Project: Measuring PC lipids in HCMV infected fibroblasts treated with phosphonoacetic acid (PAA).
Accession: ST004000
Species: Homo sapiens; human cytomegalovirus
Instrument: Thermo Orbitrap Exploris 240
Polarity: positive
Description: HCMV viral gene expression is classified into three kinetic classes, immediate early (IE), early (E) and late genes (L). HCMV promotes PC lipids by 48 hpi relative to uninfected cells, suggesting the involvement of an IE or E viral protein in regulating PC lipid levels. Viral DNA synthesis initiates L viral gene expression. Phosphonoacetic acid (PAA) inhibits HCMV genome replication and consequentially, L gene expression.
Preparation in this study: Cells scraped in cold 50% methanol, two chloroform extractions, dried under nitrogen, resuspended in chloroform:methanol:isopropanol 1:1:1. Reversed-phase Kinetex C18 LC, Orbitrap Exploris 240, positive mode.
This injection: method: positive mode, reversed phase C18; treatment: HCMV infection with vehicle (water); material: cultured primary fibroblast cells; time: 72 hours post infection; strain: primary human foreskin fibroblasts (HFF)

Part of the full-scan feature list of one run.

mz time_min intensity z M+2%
641.8881 20.00 6.1e4 - -
540.4469 20.02 8.5e4 - -
556.2550 20.02 8.2e4 - -
536.1651 20.02 6.8e4 - -
444.4045 20.03 8.6e4 - -
691.4054 20.03 7.4e4 - -
210.1853 20.03 6.9e4 - -
733.4519 20.05 7.0e4 - -
220.2060 20.05 6.5e4 - -
738.5492 20.06 8.6e4 - -
238.1025 20.06 7.5e4 - -
223.1806 20.06 6.2e4 - -
614.4833 20.08 9.2e4 - -
476.3729 20.08 6.4e4 - -
279.0933 20.10 1.3e5 - -
216.1958 20.10 8.5e4 - -
237.1961 20.11 8.0e4 - -
266.2226 20.13 8.3e4 - -
422.3268 20.13 7.2e4 - -
576.4174 20.16 2.3e5 - -
425.4464 20.18 1.4e5 - -
906.2584 20.18 7.4e4 - -
533.4025 20.19 8.3e4 - -
465.8417 20.19 7.2e4 - -
521.4034 20.21 6.3e4 - -
468.0049 20.22 6.7e4 - -
762.2177 20.24 6.6e4 - -
644.4934 20.24 6.5e4 - -
251.1641 20.24 6.0e4 - -
641.8873 20.26 1.0e5 - -
626.2817 20.26 8.3e4 - -
298.2114 20.26 5.9e4 - -
200.2009 20.27 6.4e5 - -
214.2165 20.27 3.4e5 - -
705.4211 20.27 1.2e5 - -
561.4342 20.27 8.2e4 - -
468.3888 20.27 7.3e4 - -
300.0721 20.27 6.7e4 - -
547.4548 20.29 7.2e4 - -
520.4359 20.29 7.1e4 - -
223.1805 20.29 6.9e4 - -
700.2533 20.30 6.8e4 - -
234.1852 20.34 8.0e4 - -
610.6243 20.35 9.1e4 - -
393.0658 20.35 7.3e4 - -
512.4154 20.35 7.0e4 - -
694.7184 20.37 1.0e5 - -
213.2042 20.37 8.3e4 - -
453.4776 20.37 8.1e4 - -
712.4864 20.38 8.6e4 - -
238.1027 20.38 7.1e4 - -
779.5563 20.38 6.3e4 - -
410.7878 20.40 7.3e4 - -
687.2020 20.40 6.7e4 - -
422.8391 20.42 9.0e4 - -
872.6508 20.43 1.1e5 - -
438.3787 20.43 1.0e5 - -
547.4183 20.43 9.0e4 - -
556.4417 20.43 8.1e4 - -
787.5531 20.46 6.2e4 - -
496.4197 20.48 8.5e4 - -
804.6043 20.48 7.7e4 - -
544.1377 20.48 6.5e4 - -
574.9023 20.48 6.1e4 - -
311.2345 20.50 1.2e5 - -
680.7025 20.50 8.5e4 - -
237.1962 20.50 7.0e4 - -
835.2392 20.51 9.2e4 - -
230.2115 20.51 6.2e4 - -
753.5683 20.55 1.0e5 - -
520.4357 20.55 9.6e4 - -
220.2059 20.55 9.6e4 - -
719.4361 20.55 8.7e4 - -
574.4463 20.56 6.9e4 - -
803.8694 20.56 6.7e4 - -
570.4574 20.58 1.3e5 - -
422.3265 20.58 9.0e4 - -
224.2009 20.58 7.1e4 - -
779.5917 20.58 6.1e4 - -
512.4154 20.59 9.2e4 - -
491.3927 20.59 6.7e4 - -
467.4935 20.61 8.7e4 - -
468.8435 20.61 7.1e4 - -
465.8415 20.63 7.6e4 - -
424.8400 20.63 7.1e4 - -
226.1591 20.63 7.0e4 - -
726.5021 20.64 8.6e4 - -
213.2042 20.67 8.4e4 - -
473.4395 20.67 7.8e4 - -
779.5566 20.67 7.6e4 - -
862.6479 20.67 7.4e4 - -
448.3418 20.69 1.3e5 - -
357.3183 20.69 8.4e4 - -
262.0503 20.69 7.5e4 - -
419.3157 20.71 8.6e4 - -
379.9167 20.71 6.7e4 - -
820.5213 20.72 8.9e4 - -
295.9565 20.72 6.5e4 - -
306.2903 20.74 1.0e5 - -
240.2322 20.74 7.4e4 - -
707.4911 20.74 7.4e4 - -
610.6244 20.74 6.3e4 - -
224.2009 20.74 6.1e4 - -
724.5335 20.75 8.7e4 - -
544.1374 20.77 6.9e4 - -
778.5537 20.80 1.3e5 - -
489.3126 20.80 1.0e5 - -
680.7022 20.80 1.0e5 - -
363.9441 20.82 1.0e5 - -
906.2587 20.82 9.3e4 1 -
687.2010 20.83 9.0e4 - -
467.3824 20.83 8.1e4 - -
230.2114 20.83 6.2e4 - -
658.5099 20.83 6.1e4 - -
593.5975 20.85 8.5e4 - -
540.4470 20.85 6.6e4 - -
654.3134 20.87 1.1e5 - -
266.2227 20.87 9.6e4 - -
712.4861 20.88 8.7e4 - -
510.0524 20.88 6.7e4 - -
468.0054 20.88 6.6e4 - -
496.4199 20.90 8.5e4 - -
520.4357 20.90 6.9e4 - -
530.4200 20.91 1.1e5 - -
533.4027 20.91 6.9e4 - -
556.4412 20.93 9.3e4 - -
234.1852 20.93 6.1e4 - -
612.1815 20.95 7.6e4 - -
476.3734 20.95 7.1e4 - -
624.2356 20.96 9.5e4 - -
438.3787 20.98 7.2e4 - -
545.4391 20.98 7.0e4 - -
566.8882 20.99 9.3e4 - -
419.3158 20.99 7.9e4 - -
578.4409 20.99 6.3e4 - -
561.4342 20.99 6.0e4 - -
490.3889 21.01 1.4e5 - -
431.2376 21.01 8.2e4 - -
709.8741 21.03 8.3e4 - -
512.4155 21.04 8.1e4 - -
668.6932 21.04 7.2e4 - -
208.2059 21.04 6.7e4 - -
611.1846 21.06 8.7e4 - -
304.2288 21.06 7.1e4 - -
596.6091 21.07 1.1e5 - -
237.1961 21.07 7.5e4 - -
485.4675 21.07 6.9e4 - -
238.1025 21.07 5.9e4 - -
216.1958 21.09 7.6e4 - -
657.7470 21.09 6.7e4 - -
561.1594 21.09 6.0e4 - -
733.4517 21.11 7.6e4 - -
726.5021 21.12 9.4e4 - -
540.4467 21.12 9.2e4 - -
479.4076 21.12 8.0e4 - -
626.2823 21.14 8.6e4 - -
712.4861 21.14 6.7e4 - -
355.0697 21.14 6.2e4 - -
820.5211 21.17 1.1e5 - -
574.4465 21.17 9.3e4 - -
377.9960 21.17 6.3e4 - -
558.4514 21.19 8.5e4 - -
394.3467 21.19 7.5e4 - -
549.8761 21.19 6.8e4 - -
462.3577 21.20 6.1e4 - -
439.4620 21.24 1.1e5 - -
468.8424 21.24 8.2e4 - -
680.7029 21.24 8.1e4 - -
266.2226 21.24 7.9e4 - -
298.2113 21.24 6.1e4 - -
906.2594 21.25 1.1e5 - -
550.2591 21.25 8.3e4 - -
410.7879 21.28 9.3e4 - -
804.6048 21.28 7.3e4 - -
223.1805 21.30 8.7e4 - -
610.6245 21.30 6.5e4 - -
234.1851 21.32 6.5e4 - -
221.1173 21.32 6.3e4 - -
872.6507 21.35 1.1e5 - -
862.6473 21.35 9.5e4 - -
467.4935 21.35 8.6e4 - -
707.4913 21.35 8.3e4 - -
209.1649 21.35 7.8e4 - -
236.1726 21.35 6.8e4 - -
211.1936 21.35 6.3e4 - -
206.1903 21.36 1.1e5 - -
379.9165 21.36 7.5e4 - -
419.3155 21.36 7.5e4 - -
691.4054 21.36 7.2e4 - -
237.1961 21.38 7.0e4 - -
485.4671 21.40 7.5e4 - -
422.3263 21.40 6.4e4 - -
447.3467 21.41 1.1e5 - -
422.8394 21.41 1.0e5 - -
556.2548 21.41 9.9e4 - -
438.3786 21.41 9.2e4 - -
778.5898 21.41 9.1e4 - -
489.3129 21.41 7.2e4 - -
907.2601 21.41 6.7e4 - -
511.8471 21.44 2.9e5 - -
